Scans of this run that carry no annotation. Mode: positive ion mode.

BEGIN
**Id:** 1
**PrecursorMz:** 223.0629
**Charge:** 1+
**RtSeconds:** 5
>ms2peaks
207.0813 = 59%
167.1083 = 100%
149.1334 = 61%
149.0249 = 81%
121.1026 = 71%
118.9044 = 46%
84.0702 = 45%
END

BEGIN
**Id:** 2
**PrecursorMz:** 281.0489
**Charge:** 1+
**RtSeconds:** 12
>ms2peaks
222.1546 = 78%
104.5817 = 75%
95.0873 = 100%
END

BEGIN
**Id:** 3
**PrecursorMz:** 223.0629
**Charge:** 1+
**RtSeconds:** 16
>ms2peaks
223.0669 = 100%
207.0827 = 18%
179.8627 = 13%
169.0872 = 20%
149.0247 = 27%
121.1023 = 14%
111.0816 = 17%
109.1024 = 14%
105.0715 = 13%
83.0865 = 13%
81.0708 = 13%
79.9038 = 12%
END

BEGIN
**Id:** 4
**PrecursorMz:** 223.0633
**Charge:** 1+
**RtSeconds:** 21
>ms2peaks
223.0668 = 100%
197.7626 = 11%
177.0549 = 12%
169.0875 = 20%
168.9754 = 11%
149.0251 = 22%
138.1555 = 10%
137.0971 = 12%
111.0817 = 9%
95.0871 = 11%
END

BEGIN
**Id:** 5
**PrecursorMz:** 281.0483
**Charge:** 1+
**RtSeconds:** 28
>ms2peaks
161.7072 = 90%
124.1266 = 100%
117.3770 = 96%
106.6189 = 100%
94.7540 = 84%
89.6127 = 86%
79.8178 = 83%
79.3201 = 89%
END

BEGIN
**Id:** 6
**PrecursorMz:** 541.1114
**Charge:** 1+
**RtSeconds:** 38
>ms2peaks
497.2520 = 6%
420.0397 = 8%
419.0390 = 8%
418.0377 = 8%
348.9756 = 8%
347.9789 = 9%
346.9799 = 7%
304.0587 = 6%
303.0561 = 67%
302.0615 = 57%
301.0648 = 100%
300.0664 = 24%
299.0655 = 21%
241.0940 = 9%
227.0428 = 12%
169.0547 = 31%
167.0576 = 38%
91.0588 = 25%
END

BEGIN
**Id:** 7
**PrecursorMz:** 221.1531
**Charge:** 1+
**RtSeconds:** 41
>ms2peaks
221.1550 = 8%
207.0353 = 8%
200.0168 = 51%
198.9789 = 17%
198.0187 = 100%
193.1618 = 11%
178.1226 = 23%
177.0563 = 8%
175.9621 = 20%
165.0931 = 10%
163.0760 = 6%
163.0412 = 11%
161.0980 = 4%
158.9749 = 4%
157.9759 = 9%
154.9895 = 8%
153.9823 = 21%
149.0254 = 18%
137.0977 = 10%
135.9703 = 6%
119.0498 = 17%
111.0818 = 7%
107.0867 = 5%
90.9780 = 9%
END

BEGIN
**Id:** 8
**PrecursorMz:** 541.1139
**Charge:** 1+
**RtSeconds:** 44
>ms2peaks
541.1202 = 100%
419.0376 = 3%
346.9796 = 3%
304.0598 = 2%
303.0630 = 12%
302.0656 = 14%
301.0587 = 31%
300.0650 = 4%
299.0652 = 7%
169.0549 = 8%
168.0594 = 2%
167.0575 = 7%
93.0554 = 2%
91.0587 = 7%
END

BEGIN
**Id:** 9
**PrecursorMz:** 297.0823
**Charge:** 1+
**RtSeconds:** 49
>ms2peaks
284.0347 = 17%
283.0306 = 100%
282.0571 = 10%
281.0566 = 38%
274.8830 = 28%
274.0999 = 33%
273.8871 = 8%
267.0030 = 30%
256.9138 = 14%
250.9379 = 8%
246.8885 = 41%
225.0457 = 11%
224.9045 = 11%
177.0074 = 8%
171.9689 = 8%
159.9711 = 13%
141.9599 = 8%
134.9240 = 10%
116.9732 = 7%
91.0586 = 10%
87.0454 = 32%
END

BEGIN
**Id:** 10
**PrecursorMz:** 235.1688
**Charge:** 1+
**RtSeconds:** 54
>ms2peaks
235.1691 = 90%
231.9329 = 19%
219.9364 = 7%
213.9226 = 100%
211.9418 = 13%
207.0314 = 13%
203.9383 = 14%
201.9227 = 22%
193.9331 = 11%
183.9123 = 18%
179.1092 = 22%
169.9352 = 18%
148.9896 = 8%
113.9654 = 7%
90.9772 = 15%
END

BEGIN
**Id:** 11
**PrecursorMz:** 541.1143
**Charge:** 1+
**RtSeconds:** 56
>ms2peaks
541.1205 = 100%
508.1204 = 3%
419.0444 = 2%
348.9822 = 3%
347.9801 = 4%
303.0622 = 12%
302.0652 = 12%
301.0643 = 21%
300.0673 = 13%
299.0652 = 4%
169.0547 = 4%
167.0574 = 9%
91.0588 = 10%
END

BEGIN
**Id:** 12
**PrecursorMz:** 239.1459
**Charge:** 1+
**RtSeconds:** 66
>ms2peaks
233.9257 = 6%
217.9626 = 81%
216.9657 = 6%
216.9178 = 10%
215.9660 = 6%
215.9212 = 8%
195.1254 = 25%
194.9437 = 76%
193.9326 = 6%
192.9517 = 10%
188.9248 = 5%
181.0519 = 8%
177.1147 = 6%
171.9243 = 7%
155.9760 = 9%
150.1741 = 6%
136.9054 = 5%
133.0876 = 57%
95.0869 = 19%
90.9782 = 21%
89.0602 = 100%
83.0867 = 5%
79.0549 = 4%
END

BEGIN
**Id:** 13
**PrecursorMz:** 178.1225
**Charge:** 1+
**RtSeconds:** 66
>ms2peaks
178.1252 = 100%
174.9877 = 8%
172.9545 = 4%
161.0615 = 2%
155.9746 = 8%
147.9652 = 3%
147.0443 = 6%
146.9628 = 3%
131.9762 = 3%
128.9524 = 4%
120.0527 = 4%
119.0493 = 42%
113.9640 = 4%
91.0557 = 11%
90.9492 = 3%
88.0231 = 3%
END

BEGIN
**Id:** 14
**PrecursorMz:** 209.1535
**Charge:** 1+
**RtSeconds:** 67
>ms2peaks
209.1568 = 100%
205.9306 = 8%
204.9419 = 3%
203.9381 = 52%
200.9213 = 2%
194.9425 = 3%
193.1236 = 2%
192.1050 = 13%
190.9357 = 3%
187.9200 = 8%
185.9276 = 19%
177.0557 = 2%
169.8392 = 2%
167.9790 = 2%
153.0926 = 4%
151.0406 = 8%
149.0618 = 11%
111.0815 = 2%
109.1021 = 6%
105.0347 = 4%
99.0452 = 2%
95.0868 = 4%
91.0554 = 2%
87.0452 = 7%
86.0610 = 2%
END

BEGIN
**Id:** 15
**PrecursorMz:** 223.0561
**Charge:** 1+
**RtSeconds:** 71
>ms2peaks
223.0595 = 100%
201.9764 = 5%
200.9722 = 38%
200.0200 = 2%
187.0937 = 7%
186.0899 = 35%
185.0821 = 11%
182.9643 = 2%
178.9569 = 3%
177.9563 = 25%
174.9931 = 8%
165.0544 = 4%
159.9690 = 6%
159.9458 = 3%
157.9854 = 2%
156.9834 = 13%
155.9746 = 34%
153.9605 = 2%
149.0253 = 2%
141.9604 = 4%
137.9641 = 5%
132.9590 = 5%
131.9744 = 2%
121.0653 = 3%
114.9486 = 3%
113.9640 = 5%
108.0686 = 3%
93.0712 = 2%
END

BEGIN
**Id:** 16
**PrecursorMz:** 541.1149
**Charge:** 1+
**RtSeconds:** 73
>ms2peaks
541.1207 = 100%
447.3556 = 3%
432.3926 = 3%
397.7173 = 3%
348.9753 = 3%
303.0569 = 18%
302.0656 = 15%
301.0594 = 27%
300.0663 = 6%
262.7217 = 3%
182.8042 = 3%
169.0539 = 3%
167.0575 = 10%
120.0931 = 3%
91.0586 = 4%
END

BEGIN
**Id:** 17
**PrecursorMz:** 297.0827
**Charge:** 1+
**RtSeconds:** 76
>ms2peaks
292.8964 = 14%
285.0329 = 13%
284.0359 = 13%
283.0312 = 100%
274.9237 = 16%
272.8077 = 10%
267.0009 = 30%
256.9088 = 22%
225.0448 = 14%
135.9837 = 11%
107.9648 = 11%
91.0586 = 15%
87.0454 = 18%
END

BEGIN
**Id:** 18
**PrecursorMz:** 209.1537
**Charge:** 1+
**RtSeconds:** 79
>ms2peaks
209.1568 = 100%
205.9310 = 11%
203.9384 = 62%
200.9212 = 9%
192.1022 = 26%
187.9183 = 5%
186.9378 = 3%
185.9281 = 19%
177.0557 = 6%
153.0929 = 3%
151.0403 = 6%
149.0618 = 16%
137.0974 = 3%
135.1184 = 3%
130.9680 = 3%
121.0654 = 3%
109.1024 = 3%
107.0868 = 3%
97.0660 = 3%
95.0868 = 3%
95.0498 = 3%
87.0454 = 4%
86.0610 = 3%
81.0711 = 4%
END

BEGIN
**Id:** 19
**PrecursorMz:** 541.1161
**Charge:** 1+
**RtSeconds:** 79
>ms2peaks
541.1196 = 100%
419.0415 = 3%
304.0594 = 4%
303.0616 = 16%
302.0656 = 16%
301.0598 = 26%
300.0668 = 10%
178.9964 = 3%
169.0542 = 10%
167.0565 = 8%
91.0586 = 4%
END

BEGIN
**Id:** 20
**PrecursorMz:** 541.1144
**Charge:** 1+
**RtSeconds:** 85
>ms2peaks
541.1203 = 100%
348.9721 = 3%
346.9807 = 3%
303.0621 = 11%
302.0649 = 15%
301.0641 = 15%
300.0669 = 3%
272.9486 = 3%
212.8794 = 2%
167.0573 = 4%
144.8262 = 2%
107.9268 = 2%
91.0586 = 3%
END

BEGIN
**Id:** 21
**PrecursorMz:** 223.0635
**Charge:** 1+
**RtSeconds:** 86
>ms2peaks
223.0633 = 23%
201.9769 = 12%
200.9723 = 97%
200.0200 = 10%
182.9642 = 7%
178.9602 = 9%
177.9564 = 65%
174.9932 = 21%
165.0571 = 15%
159.9714 = 22%
159.9464 = 11%
156.9836 = 40%
155.9747 = 100%
153.9609 = 6%
149.0254 = 7%
141.9587 = 17%
137.9660 = 12%
132.9588 = 13%
131.9761 = 5%
121.0664 = 7%
119.0505 = 6%
114.9498 = 9%
113.9639 = 17%
93.0704 = 8%
END

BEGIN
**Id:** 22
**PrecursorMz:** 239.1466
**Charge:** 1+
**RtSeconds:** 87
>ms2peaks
225.0464 = 11%
217.9595 = 100%
216.9182 = 12%
216.8945 = 6%
215.9671 = 6%
215.9216 = 8%
211.9416 = 6%
195.1258 = 36%
194.9436 = 97%
193.9490 = 6%
181.0514 = 10%
163.0774 = 5%
147.0823 = 6%
133.0877 = 48%
121.1034 = 6%
109.1022 = 6%
107.0870 = 5%
95.0870 = 7%
90.9781 = 24%
89.0611 = 83%
84.9607 = 9%
END

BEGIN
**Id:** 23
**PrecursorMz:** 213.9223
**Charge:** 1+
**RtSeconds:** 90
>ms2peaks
213.9258 = 86%
192.9502 = 39%
190.9879 = 28%
176.9413 = 27%
157.0278 = 43%
156.1322 = 21%
148.9795 = 26%
123.0812 = 21%
113.9648 = 32%
109.1026 = 26%
101.8588 = 18%
100.1134 = 100%
95.0868 = 28%
88.0772 = 21%
84.9608 = 33%
83.0869 = 23%
81.0711 = 19%
END

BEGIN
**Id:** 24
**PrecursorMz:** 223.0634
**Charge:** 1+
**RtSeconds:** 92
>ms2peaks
223.0668 = 23%
201.9733 = 14%
200.9722 = 98%
200.0197 = 11%
182.9644 = 6%
178.9595 = 8%
178.1255 = 6%
177.9562 = 69%
174.9957 = 21%
165.0549 = 15%
159.9691 = 23%
159.9482 = 8%
156.9838 = 35%
155.9746 = 100%
153.9599 = 8%
149.0234 = 9%
141.9586 = 15%
137.9643 = 18%
132.9589 = 15%
131.9758 = 5%
121.0664 = 7%
119.0508 = 6%
114.9499 = 8%
113.9653 = 23%
93.0703 = 9%
END

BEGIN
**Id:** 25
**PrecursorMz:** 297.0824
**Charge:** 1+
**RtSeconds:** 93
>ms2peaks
284.0369 = 17%
283.0343 = 100%
283.0066 = 16%
281.0558 = 36%
267.0020 = 30%
256.9118 = 19%
246.8884 = 22%
225.0453 = 23%
159.9716 = 13%
128.1361 = 17%
87.0455 = 24%
84.9611 = 16%
END

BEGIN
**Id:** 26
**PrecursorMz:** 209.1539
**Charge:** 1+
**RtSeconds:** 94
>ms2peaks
209.1534 = 100%
203.9383 = 52%
200.9211 = 6%
192.1021 = 25%
190.9356 = 4%
187.9194 = 11%
185.9303 = 16%
177.0560 = 5%
168.0790 = 3%
151.0408 = 12%
150.0649 = 7%
149.1339 = 3%
149.0616 = 26%
140.1503 = 2%
135.0816 = 3%
109.1025 = 4%
107.0869 = 4%
105.0348 = 3%
95.0867 = 4%
87.0453 = 3%
86.0612 = 11%
84.9607 = 4%
81.0711 = 4%
END

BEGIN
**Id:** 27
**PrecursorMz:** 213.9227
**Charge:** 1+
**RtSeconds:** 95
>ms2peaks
213.9250 = 58%
192.9505 = 31%
190.9878 = 29%
176.9395 = 18%
169.1713 = 19%
121.0300 = 16%
113.9655 = 15%
109.1018 = 15%
100.1136 = 100%
95.0868 = 34%
90.9488 = 20%
84.9605 = 14%
83.0867 = 19%
END

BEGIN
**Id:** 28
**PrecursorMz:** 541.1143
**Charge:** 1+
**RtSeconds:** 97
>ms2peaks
541.1204 = 100%
474.7903 = 3%
419.0400 = 5%
397.2944 = 3%
309.1695 = 4%
303.0616 = 15%
302.0655 = 14%
301.0592 = 22%
300.0664 = 6%
299.0662 = 6%
259.2437 = 3%
185.0086 = 3%
176.9408 = 3%
167.0570 = 6%
146.9453 = 3%
115.0833 = 2%
91.0586 = 5%
79.1111 = 3%
END

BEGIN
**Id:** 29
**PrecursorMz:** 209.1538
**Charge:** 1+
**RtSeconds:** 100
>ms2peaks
209.1535 = 100%
205.9303 = 4%
203.9381 = 57%
200.9211 = 6%
192.1020 = 36%
187.9188 = 13%
186.9370 = 5%
185.9301 = 19%
177.0573 = 13%
168.0786 = 5%
166.9614 = 3%
158.9891 = 3%
153.1278 = 4%
151.0410 = 17%
150.0658 = 6%
149.0980 = 3%
149.0617 = 20%
121.0660 = 4%
109.1025 = 4%
107.0870 = 4%
105.0711 = 4%
105.0345 = 6%
95.0868 = 5%
93.0712 = 4%
87.0451 = 5%
86.0614 = 6%
84.9606 = 6%
83.0502 = 3%
END

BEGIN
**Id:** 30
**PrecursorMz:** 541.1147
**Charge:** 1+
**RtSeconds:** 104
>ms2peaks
541.1205 = 100%
424.3174 = 3%
392.0109 = 3%
348.9756 = 3%
303.0622 = 15%
302.0650 = 15%
301.0651 = 21%
300.0660 = 5%
169.0540 = 5%
167.0565 = 8%
165.8969 = 2%
91.0588 = 4%
88.8964 = 3%
END

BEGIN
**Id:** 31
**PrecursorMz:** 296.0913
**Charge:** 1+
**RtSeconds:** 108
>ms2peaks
296.0916 = 100%
283.0294 = 9%
272.8840 = 2%
268.0646 = 2%
250.9390 = 2%
246.8878 = 1%
245.8908 = 2%
244.8878 = 4%
237.0753 = 2%
236.0730 = 2%
232.9311 = 3%
216.8938 = 1%
116.9731 = 1%
92.9882 = 1%
87.0454 = 1%
END

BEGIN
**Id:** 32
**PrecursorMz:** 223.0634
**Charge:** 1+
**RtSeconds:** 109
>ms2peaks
223.0633 = 20%
201.9730 = 15%
200.9724 = 100%
200.0198 = 18%
182.9644 = 8%
178.9600 = 6%
178.1245 = 5%
177.9564 = 64%
174.9932 = 19%
165.0572 = 16%
159.9692 = 34%
159.9484 = 7%
157.9853 = 7%
156.9837 = 39%
155.9747 = 99%
153.9607 = 4%
149.0254 = 7%
141.9586 = 26%
137.9643 = 17%
132.9605 = 14%
131.9744 = 13%
121.0665 = 7%
119.0507 = 5%
114.9499 = 6%
113.9639 = 34%
93.0714 = 10%
END

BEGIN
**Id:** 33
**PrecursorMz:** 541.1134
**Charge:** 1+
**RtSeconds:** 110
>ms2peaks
541.1208 = 100%
508.6149 = 4%
352.9975 = 4%
350.2568 = 4%
303.0618 = 17%
302.0643 = 19%
301.0594 = 24%
300.0666 = 5%
169.0537 = 5%
168.0569 = 4%
167.0575 = 12%
93.0153 = 3%
END

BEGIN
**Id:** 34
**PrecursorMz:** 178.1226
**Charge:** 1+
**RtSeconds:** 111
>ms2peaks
178.1256 = 100%
174.9878 = 5%
172.9553 = 3%
161.0617 = 2%
155.9771 = 6%
147.0464 = 2%
146.9635 = 2%
128.9523 = 2%
121.0667 = 2%
120.0547 = 3%
119.0511 = 38%
116.9738 = 2%
113.9653 = 2%
91.0559 = 11%
88.0231 = 2%
END

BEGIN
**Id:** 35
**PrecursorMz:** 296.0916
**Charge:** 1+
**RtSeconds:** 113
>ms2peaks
296.0916 = 100%
283.0344 = 11%
273.1012 = 2%
272.9214 = 2%
272.8867 = 4%
250.9416 = 7%
246.8871 = 2%
244.8903 = 10%
234.9038 = 2%
232.9309 = 8%
137.1243 = 2%
89.0606 = 2%
END

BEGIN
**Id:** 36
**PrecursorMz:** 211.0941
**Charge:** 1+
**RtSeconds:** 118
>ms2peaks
211.0941 = 43%
206.9813 = 7%
205.9305 = 12%
193.9325 = 11%
193.1075 = 7%
192.1035 = 8%
188.9698 = 6%
188.9255 = 10%
167.1562 = 13%
151.0394 = 8%
149.0615 = 21%
126.1289 = 11%
117.9984 = 8%
113.9660 = 6%
105.0709 = 9%
97.0657 = 6%
96.0822 = 7%
95.0868 = 12%
91.0547 = 100%
88.0768 = 8%
85.9842 = 5%
END

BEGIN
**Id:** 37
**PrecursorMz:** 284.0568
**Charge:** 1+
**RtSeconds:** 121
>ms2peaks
262.0498 = 14%
261.0417 = 100%
243.0345 = 5%
239.1521 = 9%
225.0252 = 9%
187.0072 = 4%
133.0877 = 11%
103.0765 = 5%
89.0613 = 12%
END

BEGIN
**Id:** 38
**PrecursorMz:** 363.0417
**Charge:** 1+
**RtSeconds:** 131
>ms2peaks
363.0429 = 47%
355.0638 = 7%
354.0624 = 16%
353.0588 = 100%
353.0187 = 5%
335.0483 = 27%
323.0549 = 17%
318.1016 = 10%
317.0438 = 7%
226.0533 = 9%
208.0392 = 22%
180.0461 = 5%
END

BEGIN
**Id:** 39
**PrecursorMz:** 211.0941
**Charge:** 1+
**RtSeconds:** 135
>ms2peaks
211.0945 = 32%
195.1366 = 5%
181.1033 = 13%
149.0609 = 5%
145.0446 = 12%
129.0491 = 6%
126.1291 = 4%
120.0822 = 13%
109.1023 = 5%
99.9881 = 4%
97.0659 = 5%
91.0547 = 100%
END

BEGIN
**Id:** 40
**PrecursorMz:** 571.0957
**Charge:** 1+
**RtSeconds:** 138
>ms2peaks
302.0753 = 18%
301.0725 = 100%
293.0131 = 19%
END

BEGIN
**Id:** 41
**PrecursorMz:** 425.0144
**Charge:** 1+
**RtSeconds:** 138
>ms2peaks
363.0170 = 26%
347.0022 = 11%
346.0097 = 9%
344.9994 = 72%
344.9620 = 4%
293.0185 = 11%
290.0161 = 8%
272.0359 = 6%
272.0063 = 4%
271.0315 = 53%
157.0835 = 69%
156.0112 = 100%
116.0293 = 8%
108.0446 = 32%
92.0508 = 16%
END

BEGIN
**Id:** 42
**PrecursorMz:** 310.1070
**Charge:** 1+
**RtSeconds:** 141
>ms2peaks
310.1070 = 100%
283.0845 = 6%
282.0760 = 35%
271.0363 = 6%
263.0833 = 2%
245.0730 = 2%
239.0908 = 8%
238.0859 = 24%
210.0575 = 2%
156.0132 = 7%
140.0699 = 2%
133.0870 = 1%
116.0289 = 2%
END

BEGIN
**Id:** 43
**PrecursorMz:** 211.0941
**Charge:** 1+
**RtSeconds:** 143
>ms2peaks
211.0945 = 32%
181.1012 = 13%
149.0616 = 8%
145.0444 = 13%
129.0497 = 8%
120.0824 = 13%
91.0547 = 100%
END

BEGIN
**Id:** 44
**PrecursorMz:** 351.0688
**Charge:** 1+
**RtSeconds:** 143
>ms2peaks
351.0688 = 100%
306.9078 = 5%
287.1103 = 5%
267.1060 = 4%
230.1426 = 5%
205.0877 = 26%
174.0990 = 5%
173.0947 = 53%
142.1693 = 3%
90.9777 = 5%
76.0669 = 3%
END

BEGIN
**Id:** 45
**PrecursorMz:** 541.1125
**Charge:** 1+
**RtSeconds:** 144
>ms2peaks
541.1204 = 100%
374.7753 = 3%
365.7807 = 4%
348.9746 = 4%
303.0636 = 17%
302.0645 = 6%
301.0644 = 23%
300.0674 = 6%
169.0538 = 6%
167.0565 = 4%
157.9363 = 3%
91.1183 = 3%
91.0586 = 7%
END

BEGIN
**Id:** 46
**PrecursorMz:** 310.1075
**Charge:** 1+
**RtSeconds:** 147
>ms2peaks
310.1073 = 100%
283.0814 = 4%
282.0766 = 26%
263.0850 = 10%
263.0556 = 2%
245.0732 = 13%
239.0910 = 4%
238.0863 = 24%
194.1182 = 4%
134.9839 = 2%
103.0765 = 3%
86.9768 = 2%
END

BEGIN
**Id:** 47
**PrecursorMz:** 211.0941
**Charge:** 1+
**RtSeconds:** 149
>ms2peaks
211.0944 = 22%
195.1344 = 7%
181.1012 = 11%
149.0619 = 6%
145.0428 = 14%
129.0495 = 8%
120.0826 = 12%
91.0557 = 100%
END

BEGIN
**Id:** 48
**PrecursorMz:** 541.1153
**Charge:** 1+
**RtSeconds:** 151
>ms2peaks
541.1202 = 100%
303.0622 = 7%
302.0646 = 18%
301.0624 = 13%
300.0659 = 4%
251.8317 = 4%
169.0544 = 5%
167.0563 = 8%
140.0692 = 6%
117.0221 = 3%
END

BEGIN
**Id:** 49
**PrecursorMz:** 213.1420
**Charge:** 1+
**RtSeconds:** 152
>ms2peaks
213.1418 = 100%
197.1144 = 6%
196.1364 = 2%
195.1349 = 13%
181.1027 = 1%
179.1026 = 4%
177.1290 = 1%
149.9421 = 4%
149.1338 = 1%
146.0469 = 1%
145.0428 = 24%
143.0720 = 1%
131.0286 = 4%
129.0497 = 13%
121.1026 = 4%
120.0818 = 3%
113.9658 = 1%
111.0816 = 1%
109.1022 = 2%
107.0867 = 2%
100.1136 = 6%
95.0865 = 3%
93.0710 = 1%
92.0590 = 4%
91.0547 = 15%
88.0768 = 2%
84.9607 = 2%
81.0708 = 2%
END

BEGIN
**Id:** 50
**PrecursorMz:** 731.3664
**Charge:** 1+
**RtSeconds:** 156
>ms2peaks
627.0024 = 18%
624.9971 = 5%
608.9916 = 7%
606.9939 = 6%
424.1877 = 4%
377.0042 = 16%
362.9875 = 4%
360.9920 = 17%
358.9883 = 63%
287.0173 = 36%
286.0268 = 8%
285.0207 = 88%
228.1060 = 5%
157.0157 = 4%
156.0114 = 100%
140.0681 = 39%
108.0450 = 31%
92.0508 = 16%
END

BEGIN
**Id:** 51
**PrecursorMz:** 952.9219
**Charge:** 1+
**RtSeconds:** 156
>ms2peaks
664.9431 = 15%
648.9421 = 13%
647.9311 = 27%
646.9327 = 100%
645.9369 = 26%
644.9361 = 35%
455.9856 = 4%
328.9909 = 13%
END

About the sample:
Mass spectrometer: Q Exactive
Preparation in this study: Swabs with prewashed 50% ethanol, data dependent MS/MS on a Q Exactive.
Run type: pooled QC
Data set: MS Group 4 Person 4.1 through 4.4
Repository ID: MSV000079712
